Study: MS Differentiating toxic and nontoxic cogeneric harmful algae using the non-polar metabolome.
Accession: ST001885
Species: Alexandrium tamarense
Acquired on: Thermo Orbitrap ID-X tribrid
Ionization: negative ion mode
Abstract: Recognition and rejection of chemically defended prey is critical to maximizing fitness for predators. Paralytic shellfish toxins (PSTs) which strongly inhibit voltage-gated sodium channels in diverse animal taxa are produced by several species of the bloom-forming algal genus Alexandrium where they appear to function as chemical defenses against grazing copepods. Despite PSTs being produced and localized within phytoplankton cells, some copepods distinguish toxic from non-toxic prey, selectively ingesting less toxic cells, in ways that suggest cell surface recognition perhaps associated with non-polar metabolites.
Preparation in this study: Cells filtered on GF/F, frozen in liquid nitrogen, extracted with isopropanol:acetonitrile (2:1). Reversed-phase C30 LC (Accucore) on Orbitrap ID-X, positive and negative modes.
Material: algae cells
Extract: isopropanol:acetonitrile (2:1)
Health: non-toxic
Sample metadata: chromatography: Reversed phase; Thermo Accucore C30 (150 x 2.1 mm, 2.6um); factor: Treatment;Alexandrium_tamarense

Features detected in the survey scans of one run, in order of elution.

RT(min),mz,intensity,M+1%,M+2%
2.13,411.348,1.5e5,-,-
2.13,775.430,1.5e5,-,-
2.13,791.426,1.3e5,-,-
2.13,1292.358,1.2e5,-,-
2.14,669.184,4.8e5,48,-
2.14,423.291,3.3e5,38,-
2.14,710.505,2.2e5,-,-
2.14,885.467,2.0e5,45,-
2.14,753.404,1.7e5,-,-
2.14,354.219,1.4e5,-,-
2.14,382.250,1.3e5,-,-
2.14,869.471,1.3e5,-,-
2.14,1532.023,1.2e5,139,-
2.14,721.138,1.2e5,105,-
2.14,768.951,1.1e5,-,-
2.14,970.507,1.1e5,-,-
2.14,174.827,1.1e5,-,-
2.14,906.559,1.0e5,-,-
2.15,523.305,5.2e5,28,-
2.15,168.836,3.9e5,-,-
2.15,335.226,2.6e5,-,-
2.15,987.497,2.5e5,87,-
2.15,878.465,2.3e5,-,-
2.15,449.268,2.2e5,-,-
2.15,429.286,2.1e5,-,-
2.15,475.268,2.0e5,-,-
2.15,703.388,1.8e5,-,-
2.15,325.184,1.6e5,-,-
2.15,413.210,1.5e5,-,-
2.15,409.263,1.4e5,-,-
2.15,972.512,1.0e5,-,-
2.15,862.413,9.6e4,-,-
2.16,810.537,4.3e5,-,-
2.16,788.496,3.7e5,55,-
2.16,748.366,3.1e5,60,-
2.16,723.417,3.0e5,-,-
2.16,1937.070,2.1e5,-,-
2.16,409.332,2.0e5,-,-
2.16,678.443,1.7e5,-,-
2.16,865.463,1.7e5,-,-
2.16,715.494,1.5e5,-,-
2.16,941.491,1.0e5,-,-
2.17,720.352,5.0e5,54,-
2.17,1005.507,4.6e5,49,-
2.17,839.454,4.4e5,-,-
2.17,903.440,3.1e5,60,-
2.17,1062.545,2.4e5,163,-
2.17,1465.809,1.9e5,111,-
2.18,765.410,5.7e5,34,29
2.18,448.279,4.2e5,-,-
2.18,1264.759,2.7e5,76,46
2.18,377.237,2.2e5,-,-
2.18,566.105,2.0e5,-,-
2.18,1672.916,1.5e5,-,-
2.18,497.295,1.2e5,-,-
2.18,880.434,1.2e5,-,-
2.18,1033.539,1.1e5,-,-
2.19,170.833,6.3e5,-,-
2.19,877.463,5.7e5,41,-
2.19,1283.547,4.6e5,114,44
2.19,961.517,3.6e5,49,-
2.19,564.344,3.4e5,-,-
2.19,271.228,2.9e5,-,-
2.19,174.829,2.2e5,-,-
2.19,748.866,1.9e5,-,-
2.19,172.832,1.7e5,-,-
2.19,988.963,1.6e5,-,-
2.19,787.428,1.4e5,-,-
2.19,609.163,1.3e5,-,-
2.19,505.354,1.3e5,-,-
2.19,715.190,1.3e5,-,-
2.19,201.802,1.2e5,-,-
2.19,749.433,1.1e5,-,-
2.19,994.938,1.0e5,-,-
2.20,737.415,6.8e5,-,-
2.20,534.366,6.1e5,-,-
2.20,439.274,5.2e5,25,-
2.20,918.990,5.0e5,-,-
2.20,656.190,4.9e5,-,-
2.20,655.421,4.7e5,40,-
2.20,966.541,3.7e5,75,26
2.20,866.510,3.2e5,58,-
2.20,606.365,2.5e5,-,-
2.20,1261.381,2.4e5,83,-
2.20,746.449,2.0e5,54,-
2.20,795.274,1.7e5,-,-
2.20,801.411,1.7e5,-,-
2.20,1298.528,1.1e5,-,-
2.20,527.301,1.1e5,-,-
2.20,1290.491,1.0e5,-,-
2.20,964.580,9.8e4,-,-
2.20,959.502,9.7e4,-,-
2.20,893.494,3.3e5,51,-
2.20,909.409,2.3e5,78,-
2.20,1726.069,1.8e5,116,-
2.20,562.323,1.5e5,-,-
2.20,786.517,1.4e5,-,-
2.20,1477.885,1.4e5,-,-
2.20,978.653,1.4e5,-,-
2.20,1275.360,1.3e5,100,-
2.20,1316.784,1.3e5,96,-
2.20,413.339,1.1e5,-,-
2.20,862.532,1.1e5,-,-
2.20,674.412,1.1e5,-,-
2.21,301.217,3.4e5,-,-
2.21,459.312,2.9e5,26,-
2.21,1294.620,2.6e5,86,-
2.21,749.415,2.5e5,39,-
2.21,521.361,1.4e5,-,-
2.21,944.480,1.1e5,-,-
2.22,1327.857,3.0e5,79,-
2.22,676.398,2.5e5,42,-
2.22,441.301,1.7e5,-,-
2.22,725.459,1.5e5,-,-
2.22,563.343,1.4e5,-,-
2.22,616.362,1.4e5,-,-
2.22,945.523,1.2e5,54,-
2.22,814.496,1.2e5,-,-
2.22,884.449,1.1e5,-,-
2.23,881.449,6.0e5,52,-
2.23,489.278,6.0e5,24,-
2.23,754.414,2.6e5,-,-
2.23,688.464,1.0e5,-,-
2.24,855.479,4.7e5,44,-
2.24,747.289,4.2e5,49,-
2.24,853.478,3.4e5,-,-
2.24,483.300,2.2e5,-,-
2.24,738.419,2.1e5,-,-
2.24,1756.117,2.1e5,101,-
2.24,520.387,2.0e5,-,-
2.24,719.140,1.6e5,-,-
2.24,527.327,1.4e5,-,-
2.24,1710.109,1.4e5,115,-
2.24,919.510,1.4e5,-,-
2.24,806.483,1.3e5,-,-
2.24,323.013,1.3e5,-,-
2.24,497.328,1.2e5,-,-
2.24,411.291,1.1e5,-,-
2.24,729.347,1.1e5,-,-
2.24,404.302,1.0e5,-,-
2.25,365.236,6.4e5,-,-
2.25,699.195,3.9e5,48,-
2.25,727.226,3.9e5,44,-
2.25,727.350,3.5e5,-,-
2.25,552.332,3.3e5,-,-
2.25,912.548,3.0e5,58,-
2.25,833.425,2.7e5,-,-
2.25,467.375,2.5e5,-,-
2.25,718.438,2.4e5,-,-
2.25,748.431,2.1e5,-,-
2.25,1053.107,1.8e5,-,-
2.25,957.431,1.7e5,50,-
2.25,1044.935,1.7e5,-,-
2.25,658.372,1.7e5,-,-
2.25,1365.976,1.6e5,-,-
2.25,908.574,1.6e5,40,-
2.25,713.210,1.6e5,-,-
2.25,724.464,1.5e5,-,-
2.25,378.142,1.3e5,-,-
2.25,391.001,1.2e5,-,-
2.26,277.218,4.5e5,-,-
2.26,829.465,4.0e5,-,-
2.26,782.470,3.4e5,56,-
2.26,974.585,3.3e5,52,-
2.26,907.510,3.0e5,-,-
2.26,926.600,2.9e5,53,-
2.26,939.130,1.9e5,-,-
2.26,482.349,1.6e5,-,-
2.26,852.479,1.4e5,-,-
2.26,815.415,1.4e5,-,-
2.26,657.404,1.2e5,-,-
2.26,577.308,1.1e5,-,-
2.26,926.531,1.1e5,-,-
2.27,800.532,4.0e5,38,-
2.27,723.208,2.6e5,62,44
2.27,723.417,2.4e5,-,-
2.27,239.060,2.3e5,-,-
2.27,653.284,1.8e5,-,-
2.27,939.421,1.8e5,-,-
2.27,581.140,1.7e5,-,-
2.27,341.004,1.4e5,-,-
2.27,713.389,1.4e5,-,-
2.27,937.521,1.4e5,57,-
2.27,982.552,1.3e5,-,-
2.27,779.438,1.2e5,-,-
2.27,345.104,1.2e5,-,-
2.27,313.079,1.2e5,-,-
2.27,194.989,1.0e5,-,-
2.28,430.318,2.2e5,-,-
2.28,684.388,1.8e5,49,-
2.28,895.447,1.5e5,-,-
2.28,911.442,1.1e5,-,-
2.28,357.264,1.1e5,-,-
2.28,544.296,9.7e4,-,-
2.28,487.020,9.5e4,-,-
2.29,755.382,2.9e5,66,-
2.29,439.380,2.6e5,-,-
2.29,759.542,2.2e5,49,-
2.29,863.589,1.5e5,-,-
2.29,702.480,1.4e5,-,-
